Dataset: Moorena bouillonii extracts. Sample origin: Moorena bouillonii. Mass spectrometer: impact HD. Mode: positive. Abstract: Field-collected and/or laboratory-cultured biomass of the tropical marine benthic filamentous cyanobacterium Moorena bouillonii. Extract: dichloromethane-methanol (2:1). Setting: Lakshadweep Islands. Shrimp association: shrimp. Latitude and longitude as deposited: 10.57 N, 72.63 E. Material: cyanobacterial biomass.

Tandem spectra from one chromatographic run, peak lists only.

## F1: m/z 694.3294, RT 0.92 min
164.085,1.00
290.125,0.68
99.015,0.13
291.129,0.09
248.113,0.08
165.088,0.08
262.128,0.05
389.201,0.05
276.113,0.04
390.205,0.04
622.020,0.03
580.309,0.03
232.084,0.03
306.115,0.03

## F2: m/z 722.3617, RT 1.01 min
164.085,1.00
290.126,0.78
276.113,0.28
403.215,0.25
248.114,0.22
165.088,0.13
99.014,0.13
389.202,0.12
291.125,0.10
262.129,0.09
404.215,0.08
282.072,0.05
622.033,0.05
594.317,0.03

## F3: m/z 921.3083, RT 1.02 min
893.313,1.00
921.309,0.96
894.316,0.52
895.316,0.32
896.315,0.11
725.185,0.10
796.261,0.09
124.086,0.07
417.137,0.06
477.169,0.06
797.259,0.05
779.234,0.05
234.090,0.05
824.256,0.04

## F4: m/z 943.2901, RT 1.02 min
943.290,1.00
480.129,0.05
923.304,0.02
481.127,0.01
922.314,0.01
895.331,0.01
915.309,0.01
622.035,0.01
924.320,0.01
894.316,0.01

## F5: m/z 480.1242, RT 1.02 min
480.125,1.00
466.128,0.56
467.127,0.22
418.101,0.10
457.125,0.08
285.077,0.04
468.124,0.04
458.116,0.04
432.099,0.03
382.060,0.03
396.069,0.03
381.057,0.03
267.057,0.02
383.068,0.02

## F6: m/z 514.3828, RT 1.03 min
100.083,1.00
214.161,0.59
228.142,0.48
242.159,0.38
200.146,0.34
156.115,0.19
86.066,0.13
215.167,0.08
142.098,0.06
105.042,0.06
201.149,0.05
243.159,0.05
229.148,0.05

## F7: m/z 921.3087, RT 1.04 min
893.311,1.00
921.308,0.90
894.316,0.51
895.311,0.28
896.315,0.12
796.258,0.12
725.186,0.09
234.090,0.08
417.135,0.06
124.084,0.06
824.250,0.06
477.170,0.05
797.260,0.04
726.193,0.04

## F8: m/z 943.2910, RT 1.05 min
943.291,1.00
480.124,0.04
922.308,0.03
923.315,0.02
924.321,0.02
622.034,0.01
895.312,0.01

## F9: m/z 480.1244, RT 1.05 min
480.124,1.00
466.126,0.85
467.125,0.26
418.096,0.08
457.122,0.07
468.126,0.06
419.098,0.05
276.072,0.04
458.121,0.03
267.053,0.03
382.052,0.03
114.102,0.03

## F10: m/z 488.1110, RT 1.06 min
474.113,1.00
475.111,0.31
465.107,0.22
426.082,0.12
488.113,0.11
476.113,0.10
151.101,0.07
417.078,0.06
466.106,0.06
485.121,0.05

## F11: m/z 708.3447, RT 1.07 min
164.085,1.00
290.127,0.76
99.015,0.20
291.130,0.15
403.216,0.14
165.089,0.11
262.130,0.10
404.220,0.04
389.200,0.03
263.134,0.02
292.133,0.02
580.301,0.01
100.018,0.01
276.111,0.01

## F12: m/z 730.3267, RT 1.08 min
730.327,1.00
312.111,0.07
441.188,0.05
442.192,0.01
313.113,0.01
451.170,0.01
632.289,0.01
410.144,0.01
342.116,0.01
277.141,0.01
164.084,0.01
712.313,0.01
383.184,0.01
594.240,0.01

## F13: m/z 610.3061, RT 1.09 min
142.062,1.00
114.064,0.96
164.085,0.89
263.161,0.17
184.023,0.13
198.039,0.10
306.122,0.10
326.186,0.08
143.065,0.08
192.082,0.07
166.013,0.06
171.081,0.06
220.082,0.06
305.175,0.05

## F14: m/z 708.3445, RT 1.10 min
164.085,1.00
290.126,0.75
99.015,0.20
403.216,0.19
291.130,0.14
165.088,0.11
262.130,0.11
404.219,0.05
263.133,0.02
292.132,0.01
100.019,0.01
389.200,0.01

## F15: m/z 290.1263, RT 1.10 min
164.086,1.00
99.014,0.47
165.088,0.11
149.060,0.07
132.054,0.04
100.017,0.03
150.066,0.02
133.064,0.02
123.055,0.02
121.038,0.01

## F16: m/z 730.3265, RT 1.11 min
730.327,1.00
312.110,0.08
441.189,0.05
410.146,0.01
313.112,0.01
442.191,0.01
632.286,0.01
727.319,0.01
277.139,0.01
594.232,0.01
374.139,0.01
290.127,0.01
451.176,0.01
164.087,0.01

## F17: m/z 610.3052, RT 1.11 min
142.062,1.00
114.064,0.92
164.085,0.56
143.066,0.10
306.117,0.10
192.081,0.07
333.168,0.06
165.087,0.06
220.078,0.06
198.040,0.05
263.162,0.05
305.177,0.04
115.069,0.04
86.067,0.04

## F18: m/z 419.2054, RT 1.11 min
164.085,1.00
135.056,0.26
192.084,0.24
121.038,0.12
114.100,0.12
165.089,0.11
86.066,0.10
306.118,0.09
136.058,0.08
193.083,0.05
253.139,0.05
318.229,0.05
122.043,0.05
320.136,0.04

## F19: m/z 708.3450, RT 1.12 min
164.085,1.00
290.126,0.75
99.015,0.21
403.216,0.19
291.130,0.14
165.089,0.11
262.130,0.11
404.219,0.04
263.133,0.02
292.133,0.02
100.018,0.01
389.199,0.01

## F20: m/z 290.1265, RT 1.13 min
164.085,1.00
99.015,0.56
149.059,0.16
165.089,0.13
135.056,0.06
100.022,0.05
84.929,0.03

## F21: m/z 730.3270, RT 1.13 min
730.327,1.00
312.109,0.08
441.188,0.05
313.114,0.02
410.145,0.01
442.188,0.01
224.147,0.01
277.139,0.01
374.144,0.01
451.175,0.01
632.288,0.01
342.116,0.01
594.237,0.01
383.189,0.01

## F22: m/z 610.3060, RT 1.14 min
142.062,1.00
114.065,0.98
164.085,0.76
306.114,0.11
263.164,0.11
192.084,0.09
143.064,0.08
326.187,0.07
305.174,0.06
184.021,0.06
115.067,0.06
198.040,0.05
189.999,0.05
100.083,0.05

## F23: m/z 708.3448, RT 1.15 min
164.085,1.00
290.126,0.74
99.015,0.20
403.216,0.18
291.130,0.13
262.130,0.11
165.089,0.11
404.219,0.05
263.133,0.02
292.133,0.02
248.113,0.01
100.018,0.01
389.200,0.01

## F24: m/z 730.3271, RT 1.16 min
730.327,1.00
312.110,0.08
441.187,0.05
224.149,0.04
442.193,0.02
410.145,0.01
313.115,0.01
632.292,0.01
277.141,0.01
290.128,0.01
164.087,0.01
510.208,0.01
537.203,0.01
594.230,0.01

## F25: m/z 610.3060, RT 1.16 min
142.062,1.00
114.064,0.77
164.084,0.54
326.187,0.14
143.066,0.13
306.117,0.13
198.039,0.12
199.076,0.10
84.998,0.10
171.081,0.08
263.160,0.07
192.080,0.07
100.084,0.07
305.176,0.06

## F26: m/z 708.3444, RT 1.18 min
164.085,1.00
290.126,0.72
99.015,0.21
403.216,0.18
291.129,0.13
262.130,0.11
165.089,0.11
404.220,0.05
263.132,0.02
292.133,0.02
100.018,0.01
274.130,0.01
248.113,0.01

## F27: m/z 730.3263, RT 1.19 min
730.327,1.00
312.110,0.08
441.189,0.08
224.149,0.04
410.141,0.02
313.114,0.02
442.200,0.02
632.292,0.01
622.033,0.01
423.280,0.01
277.141,0.01
594.245,0.01
314.124,0.01
164.086,0.01

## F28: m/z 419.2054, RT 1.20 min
253.139,1.00
164.086,0.41
114.100,0.17
310.187,0.15
121.039,0.08
295.152,0.08
105.041,0.07
176.121,0.07
192.087,0.06
135.056,0.06
325.135,0.06
165.089,0.05
304.217,0.05
114.061,0.04

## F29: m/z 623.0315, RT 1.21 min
623.032,1.00
540.004,0.87
477.985,0.35
558.015,0.27
393.963,0.21
475.990,0.20
455.983,0.18
413.971,0.13
415.966,0.12
331.943,0.10
541.007,0.09
351.952,0.08
289.931,0.06
457.980,0.05

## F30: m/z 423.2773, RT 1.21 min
423.277,1.00
253.138,0.24
310.187,0.04
254.141,0.03
295.151,0.02
114.101,0.01
264.179,0.01
311.193,0.01
154.059,0.01

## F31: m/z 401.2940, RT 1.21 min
132.077,1.00
242.197,0.40
72.047,0.23
115.932,0.13
224.184,0.11
133.945,0.11
133.080,0.10
309.160,0.07
327.171,0.06
393.961,0.06
153.103,0.05
243.196,0.05
135.093,0.04
164.086,0.04

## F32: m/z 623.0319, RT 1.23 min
623.032,1.00
540.004,0.88
477.985,0.34
558.016,0.30
475.990,0.20
393.963,0.18
455.983,0.18
413.971,0.13
415.966,0.11
331.944,0.11
541.007,0.10
351.951,0.07
289.931,0.06
457.978,0.06

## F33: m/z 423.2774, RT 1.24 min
423.277,1.00
253.138,0.24
310.187,0.04
254.139,0.04
114.101,0.03
295.150,0.02
311.191,0.01
292.176,0.01
211.113,0.01
264.180,0.01

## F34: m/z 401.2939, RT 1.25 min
132.076,1.00
115.932,0.37
242.196,0.31
133.945,0.28
72.047,0.23
224.184,0.16
309.163,0.12
247.917,0.11
113.937,0.10
74.898,0.08
243.920,0.07
373.951,0.07
153.103,0.07
133.079,0.06

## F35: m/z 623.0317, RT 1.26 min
623.032,1.00
540.004,0.91
477.985,0.36
558.015,0.31
393.964,0.21
475.989,0.21
455.983,0.18
413.971,0.13
331.944,0.12
415.966,0.12
541.005,0.11
351.952,0.09
289.931,0.07
457.978,0.06

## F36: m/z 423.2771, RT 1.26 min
423.277,1.00
253.138,0.23
310.189,0.04
254.141,0.03
295.149,0.03
114.100,0.02
292.171,0.01
154.059,0.01
311.187,0.01
264.178,0.01
329.191,0.01

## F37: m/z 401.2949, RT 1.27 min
132.076,1.00
115.933,0.39
242.196,0.30
72.047,0.20
133.945,0.19
224.183,0.14
309.163,0.13
325.133,0.10
133.080,0.09
113.937,0.09
135.093,0.08
327.175,0.08
247.917,0.07
295.960,0.07

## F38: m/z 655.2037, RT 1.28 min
198.040,1.00
211.036,0.94
215.067,0.80
239.031,0.43
200.019,0.31
199.042,0.17
655.206,0.17
435.109,0.13
453.119,0.13
86.065,0.13
652.416,0.13
182.007,0.12
180.029,0.11
212.038,0.11

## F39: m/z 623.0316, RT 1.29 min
623.032,1.00
540.004,0.97
477.985,0.35
558.015,0.31
393.963,0.23
475.990,0.22
455.982,0.19
413.971,0.15
415.967,0.14
331.944,0.12
541.007,0.10
351.950,0.09
289.931,0.07
457.979,0.07

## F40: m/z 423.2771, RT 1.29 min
423.277,1.00
253.137,0.24
114.100,0.04
310.191,0.04
254.141,0.03
295.149,0.02
292.177,0.01
311.192,0.01
331.203,0.01
130.975,0.01
392.271,0.01
167.006,0.01
296.153,0.01
325.134,0.01

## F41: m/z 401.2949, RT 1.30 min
132.077,1.00
115.933,0.44
133.944,0.35
242.198,0.32
325.135,0.20
327.175,0.19
72.048,0.17
247.916,0.14
309.162,0.13
399.296,0.12
307.125,0.10
291.151,0.10
153.105,0.09
224.182,0.08

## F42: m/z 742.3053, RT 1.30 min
282.076,1.00
310.072,0.79
423.162,0.77
284.075,0.39
425.159,0.24
312.072,0.22
283.081,0.17
424.165,0.17
311.076,0.13
614.261,0.09
615.267,0.07
121.039,0.06
162.069,0.05
285.077,0.04

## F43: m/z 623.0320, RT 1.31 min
623.032,1.00
540.004,0.93
477.985,0.37
558.015,0.29
475.989,0.22
393.963,0.21
455.983,0.19
415.967,0.13
413.970,0.12
331.944,0.11
541.005,0.10
351.951,0.08
289.931,0.06
457.978,0.05

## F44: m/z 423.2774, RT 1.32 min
423.277,1.00
253.137,0.29
114.100,0.12
310.187,0.05
325.130,0.04
148.989,0.03
254.139,0.02
282.079,0.02

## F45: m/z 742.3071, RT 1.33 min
282.077,1.00
310.073,0.69
423.161,0.64
284.074,0.34
312.070,0.21
425.160,0.20
424.165,0.19
283.080,0.16
311.074,0.12
614.260,0.11
285.076,0.06
121.039,0.06
190.069,0.06
313.074,0.06

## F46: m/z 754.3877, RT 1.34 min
290.126,1.00
403.216,0.65
164.085,0.49
262.130,0.30
404.219,0.17
291.129,0.16
230.102,0.09
99.015,0.06
165.089,0.06
594.317,0.06
173.076,0.06
263.133,0.05
405.220,0.03
171.058,0.03

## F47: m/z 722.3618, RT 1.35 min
290.127,1.00
164.085,0.94
403.216,0.49
262.129,0.42
291.130,0.21
404.219,0.17
165.090,0.16
719.363,0.14
99.014,0.12
230.100,0.09
720.374,0.09
595.331,0.06
121.039,0.05
594.319,0.04

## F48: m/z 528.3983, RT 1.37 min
100.083,1.00
214.163,0.86
242.160,0.78
156.116,0.29
243.163,0.13
215.166,0.11
101.087,0.08
157.119,0.04
216.166,0.01
287.218,0.01

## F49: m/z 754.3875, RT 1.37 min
290.127,1.00
403.217,0.66
164.085,0.49
262.130,0.32
291.130,0.22
404.220,0.18
594.317,0.07
165.088,0.06
173.076,0.06
263.133,0.05
99.015,0.05
230.100,0.05
171.059,0.03
405.224,0.03

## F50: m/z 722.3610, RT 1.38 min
290.126,1.00
164.085,0.92
403.216,0.31
291.129,0.21
262.130,0.18
99.015,0.16
165.088,0.13
404.219,0.11
719.364,0.06
263.134,0.04
720.363,0.02
594.321,0.02
230.100,0.02
173.077,0.02

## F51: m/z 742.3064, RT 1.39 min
282.076,1.00
310.072,0.67
423.162,0.57
312.071,0.28
425.161,0.27
284.074,0.27
424.167,0.17
283.079,0.15
311.075,0.10
614.260,0.07
121.038,0.06
190.067,0.06
313.077,0.05
426.161,0.05

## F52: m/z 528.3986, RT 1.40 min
100.083,1.00
214.163,0.92
242.159,0.69
156.116,0.28
215.166,0.13
243.163,0.11
101.086,0.07
157.118,0.03
244.167,0.01
216.168,0.01
355.250,0.01

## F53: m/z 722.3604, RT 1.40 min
164.085,1.00
290.127,0.94
403.216,0.31
99.015,0.19
291.129,0.18
262.130,0.15
165.089,0.12
404.219,0.08
263.132,0.03
719.367,0.02
292.132,0.02
405.223,0.01
274.129,0.01

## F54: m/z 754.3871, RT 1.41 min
290.127,1.00
403.215,0.64
164.085,0.50
262.131,0.31
291.130,0.25
404.219,0.17
165.088,0.08
230.100,0.06
594.315,0.05
173.074,0.05
263.134,0.04
99.015,0.04
405.220,0.03
274.130,0.03

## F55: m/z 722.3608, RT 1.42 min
164.085,1.00
290.127,0.85
403.216,0.28
99.015,0.18
291.130,0.15
262.130,0.13
165.089,0.11
404.220,0.08
263.134,0.02
292.132,0.02
100.018,0.01
274.131,0.01
405.223,0.01

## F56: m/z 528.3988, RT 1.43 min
100.083,1.00
214.163,0.97
242.160,0.88
156.116,0.32
215.166,0.16
243.164,0.14
101.086,0.09
157.119,0.04
355.250,0.02
244.165,0.02
216.172,0.01

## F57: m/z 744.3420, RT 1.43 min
744.343,1.00
312.109,0.08
455.204,0.06
310.074,0.03
282.076,0.02
424.162,0.02
423.161,0.02
456.210,0.01
313.114,0.01
277.139,0.01
284.073,0.01
646.303,0.01
425.160,0.01
312.070,0.01

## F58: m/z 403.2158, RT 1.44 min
164.085,1.00
99.015,0.23
165.088,0.13
290.126,0.09
121.039,0.04
115.933,0.03
262.129,0.02
100.020,0.02
149.061,0.01
164.961,0.01
291.123,0.01
343.170,0.01

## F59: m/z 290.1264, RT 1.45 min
164.085,1.00
99.015,0.62
165.089,0.11
149.061,0.07
123.054,0.02
121.040,0.02
100.019,0.02
133.063,0.02
135.054,0.01
132.057,0.01
117.030,0.01

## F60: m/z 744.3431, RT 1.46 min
744.343,1.00
312.110,0.07
455.205,0.06
456.208,0.02
424.162,0.02
381.150,0.01
313.114,0.01
277.138,0.01
741.334,0.01
741.834,0.01
646.302,0.01
608.250,0.01
282.077,0.01
425.162,0.01

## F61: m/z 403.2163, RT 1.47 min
164.085,1.00
99.015,0.21
165.088,0.11
290.126,0.10
121.038,0.04
262.129,0.03
291.127,0.01
149.059,0.01

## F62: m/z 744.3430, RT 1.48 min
744.343,1.00
312.110,0.08
455.204,0.06
456.207,0.02
424.161,0.02
381.150,0.01
313.113,0.01
277.140,0.01
741.837,0.01
741.334,0.01
646.305,0.01
304.099,0.01
457.205,0.01
742.333,0.01

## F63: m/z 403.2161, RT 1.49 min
164.085,1.00
99.014,0.22
165.088,0.11
290.126,0.09
121.039,0.03
262.131,0.02
291.131,0.01

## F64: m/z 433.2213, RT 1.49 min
164.085,1.00
192.083,0.52
135.055,0.26
320.132,0.15
165.089,0.11
86.065,0.07
193.086,0.04
149.060,0.03
220.078,0.03
321.131,0.02
289.088,0.02
132.058,0.02
121.038,0.01
380.653,0.01

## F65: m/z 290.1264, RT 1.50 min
164.085,1.00
99.015,0.70
165.088,0.11
149.060,0.09
132.056,0.03
100.019,0.03
121.039,0.03
135.055,0.02
133.061,0.02

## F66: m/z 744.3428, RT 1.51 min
744.343,1.00
312.110,0.08
455.204,0.06
456.208,0.02
424.161,0.02
313.114,0.01
381.150,0.01
277.140,0.01
646.305,0.01
741.333,0.01
741.835,0.01
457.205,0.01
304.099,0.01
742.332,0.01

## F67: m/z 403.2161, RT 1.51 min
164.085,1.00
99.015,0.23
165.089,0.12
290.126,0.08
262.130,0.03
121.038,0.02
100.018,0.01
149.061,0.01
173.076,0.01
291.128,0.01
115.932,0.01

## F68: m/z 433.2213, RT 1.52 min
164.085,1.00
192.083,0.50
135.056,0.23
165.088,0.15
320.132,0.12
86.064,0.05
193.087,0.05
220.081,0.04
149.062,0.03
136.058,0.02
121.038,0.02
321.135,0.02
133.063,0.01
289.085,0.01

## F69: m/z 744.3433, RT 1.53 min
744.343,1.00
312.110,0.07
455.204,0.06
424.161,0.02
456.208,0.02
313.113,0.01
381.149,0.01
277.139,0.01
646.304,0.01
741.337,0.01
304.097,0.01
741.841,0.01

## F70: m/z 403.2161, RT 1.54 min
164.085,1.00
99.015,0.19
165.089,0.12
290.126,0.08
121.038,0.05
262.128,0.03
291.131,0.02
149.059,0.02
100.018,0.01

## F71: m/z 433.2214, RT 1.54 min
164.085,1.00
192.082,0.53
135.056,0.19
320.131,0.13
165.089,0.11
86.064,0.08
193.086,0.04
220.079,0.03
321.136,0.02
366.297,0.02
105.042,0.02
134.039,0.02
136.058,0.02
137.062,0.01

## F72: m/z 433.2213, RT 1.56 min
164.085,1.00
192.082,0.50
135.056,0.27
320.134,0.14
165.089,0.09
86.065,0.07
193.086,0.06
220.081,0.04
321.130,0.04
100.082,0.02
105.042,0.02
174.069,0.02
246.025,0.02
121.039,0.02

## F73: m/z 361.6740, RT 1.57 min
164.085,1.00
114.064,0.92
99.015,0.68
142.062,0.37
192.083,0.23
320.132,0.11
135.055,0.11
165.089,0.09
115.067,0.06
86.065,0.06
100.018,0.04
290.126,0.04
220.080,0.04
149.060,0.03

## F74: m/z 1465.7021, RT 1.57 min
744.343,1.00
745.347,0.41
746.347,0.14
747.346,0.03

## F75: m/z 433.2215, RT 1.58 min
164.085,1.00
192.082,0.33
135.056,0.26
320.132,0.08
165.089,0.06
86.064,0.06
193.087,0.06
121.038,0.04
220.082,0.03
100.083,0.03
136.060,0.03
321.141,0.02
289.089,0.02
343.169,0.02

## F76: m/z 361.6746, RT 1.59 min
164.085,1.00
114.064,0.98
99.015,0.72
142.062,0.36
192.083,0.22
165.089,0.11
320.132,0.10
135.055,0.10
86.065,0.08
115.067,0.07
220.079,0.04
100.018,0.04
290.127,0.03
149.060,0.03

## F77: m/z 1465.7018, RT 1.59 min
744.343,1.00
745.346,0.41
746.346,0.14
747.348,0.03

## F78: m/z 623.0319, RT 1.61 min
623.032,1.00
540.004,0.91
477.985,0.37
558.015,0.29
393.964,0.21
475.990,0.19
455.983,0.17
413.971,0.13
415.966,0.12
331.944,0.12
541.008,0.10
351.951,0.08
289.930,0.07
457.980,0.06

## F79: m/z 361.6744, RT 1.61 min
164.085,1.00
114.064,0.99
99.015,0.79
142.062,0.40
192.083,0.21
165.089,0.12
320.132,0.10
135.055,0.09
115.067,0.08
86.065,0.07
100.018,0.06
220.079,0.04
149.060,0.04
290.126,0.03

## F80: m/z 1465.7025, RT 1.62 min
744.343,1.00
745.347,0.43
746.347,0.11
747.351,0.03

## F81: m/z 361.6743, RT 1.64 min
114.064,1.00
164.085,0.98
99.015,0.76
142.062,0.33
192.083,0.18
135.055,0.12
320.135,0.11
165.088,0.09
115.067,0.09
86.065,0.07
220.080,0.04
100.017,0.03
149.061,0.03
341.128,0.02

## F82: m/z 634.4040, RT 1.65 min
634.405,1.00
366.180,0.57
239.073,0.54
479.269,0.25
224.148,0.11
367.186,0.10
246.128,0.07
240.079,0.05
394.212,0.04
341.126,0.04
355.253,0.04
368.187,0.03
326.186,0.03
622.028,0.03

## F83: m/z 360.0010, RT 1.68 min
114.064,1.00
164.085,0.94
99.015,0.47
142.062,0.33
192.082,0.16
320.133,0.13
135.056,0.10
165.089,0.06
115.070,0.05
341.129,0.05
311.175,0.04
339.133,0.04
193.084,0.04

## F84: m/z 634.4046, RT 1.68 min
634.404,1.00
239.074,0.49
366.180,0.40
479.268,0.27
367.185,0.13
224.149,0.11
240.076,0.07
480.272,0.07
377.235,0.06
246.133,0.05
632.395,0.05
368.184,0.03
348.172,0.03
264.144,0.03

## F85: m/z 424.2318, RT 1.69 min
388.252,1.00
114.101,0.63
309.204,0.59
102.063,0.58
120.075,0.53
390.253,0.41
356.226,0.33
389.257,0.19
88.045,0.18
370.246,0.15
357.225,0.10
130.975,0.10
70.032,0.09
310.206,0.09

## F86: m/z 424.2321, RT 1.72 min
388.255,1.00
102.063,0.82
120.075,0.53
309.204,0.28
356.223,0.27
114.101,0.25
390.248,0.21
88.045,0.18
389.254,0.16
358.222,0.12
370.241,0.11
130.975,0.10
357.215,0.10
424.233,0.07

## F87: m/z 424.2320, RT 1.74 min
388.253,1.00
102.063,0.84
120.075,0.64
114.100,0.49
309.203,0.47
356.226,0.30
390.251,0.28
389.257,0.21
70.031,0.17
370.245,0.13
358.227,0.11
71.016,0.08
88.046,0.07
357.222,0.07

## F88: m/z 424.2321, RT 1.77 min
388.253,1.00
102.063,0.79
120.074,0.53
114.099,0.51
356.226,0.28
389.256,0.26
309.204,0.25
390.248,0.23
88.045,0.19
357.215,0.12
310.208,0.11
148.989,0.10
370.239,0.09
130.977,0.09

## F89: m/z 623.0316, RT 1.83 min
623.032,1.00
540.004,0.90
477.985,0.35
558.014,0.28
475.989,0.22
393.964,0.21
455.983,0.18
413.970,0.14
415.966,0.14
331.944,0.12
541.007,0.10
351.951,0.09
289.931,0.07
457.978,0.06

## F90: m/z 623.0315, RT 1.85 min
623.032,1.00
540.004,0.90
477.985,0.36
558.015,0.29
475.990,0.21
393.964,0.19
455.983,0.18
415.966,0.13
413.970,0.12
541.007,0.10
331.944,0.10
351.951,0.08
457.980,0.06
289.930,0.06

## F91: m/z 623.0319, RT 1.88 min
623.032,1.00
540.004,0.89
477.986,0.34
558.015,0.31
393.964,0.21
475.989,0.21
455.982,0.18
413.971,0.14
415.966,0.13
331.944,0.13
541.006,0.10
351.950,0.09
457.978,0.07
289.931,0.06
